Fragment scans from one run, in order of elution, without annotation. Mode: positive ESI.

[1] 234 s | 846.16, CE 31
**++++ (> 70 %)** 790.78, 795.29
**+++ (30–70 %)** 758.75, 759.49, 815.62, 709.71
**++ (10–30 %)** 532.02, 710.35, 784.24, 786.32

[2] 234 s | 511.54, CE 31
**++++ (> 70 %)** 494.28
**++ (10–30 %)** 251.56, 273.48, 502.69, 229.56, 458.79
**+ (≤ 10 %)** 295.71, 317.56, 480.83, 221.06

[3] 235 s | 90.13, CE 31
**++++ (> 70 %)** 72.05
**+++ (30–70 %)** 62.03
**++ (10–30 %)** 61.28

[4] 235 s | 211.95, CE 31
**++++ (> 70 %)** 193.18, 194.11, 149.05
**+++ (30–70 %)** 195.17
**++ (10–30 %)** 166.15, 183.14, 179.00, 177.15, 165.21, 184.17

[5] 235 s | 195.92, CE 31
**++++ (> 70 %)** 163.98
**++ (10–30 %)** 163.21, 150.15
**+ (≤ 10 %)** 177.08, 178.05

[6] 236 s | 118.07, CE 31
**++++ (> 70 %)** 72.12

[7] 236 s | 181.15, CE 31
**++++ (> 70 %)** 134.14
**+++ (30–70 %)** 133.14
**++ (10–30 %)** 148.95, 135.10
**+ (≤ 10 %)** 163.09, 162.08, 132.23

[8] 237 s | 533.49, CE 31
**++++ (> 70 %)** 516.34
**++ (10–30 %)** 273.50, 502.88, 251.54, 480.86, 295.63, 515.74, 229.64, 221.13, 317.42

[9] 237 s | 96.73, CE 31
**++++ (> 70 %)** 69.14, 79.10
**+++ (30–70 %)** 55.15
**++ (10–30 %)** 67.18

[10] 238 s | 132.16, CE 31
**++++ (> 70 %)** 86.11

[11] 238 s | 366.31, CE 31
**++++ (> 70 %)** 320.27
**++ (10–30 %)** 321.31
**+ (≤ 10 %)** 264.23, 322.28, 293.30, 292.22, 305.28

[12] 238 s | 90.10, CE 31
**++++ (> 70 %)** 72.07
**+++ (30–70 %)** 62.08
**++ (10–30 %)** 61.26
**+ (≤ 10 %)** 90.07, 58.23

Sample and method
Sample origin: Rattus norvegicus
MS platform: Thermo Q Exactive Orbitrap
Method: positive mode, reversed phase C18-PFP
Material: brain tissue
Sample: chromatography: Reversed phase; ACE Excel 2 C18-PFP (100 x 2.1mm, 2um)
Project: Cocaine administration and withdrawal
Accession: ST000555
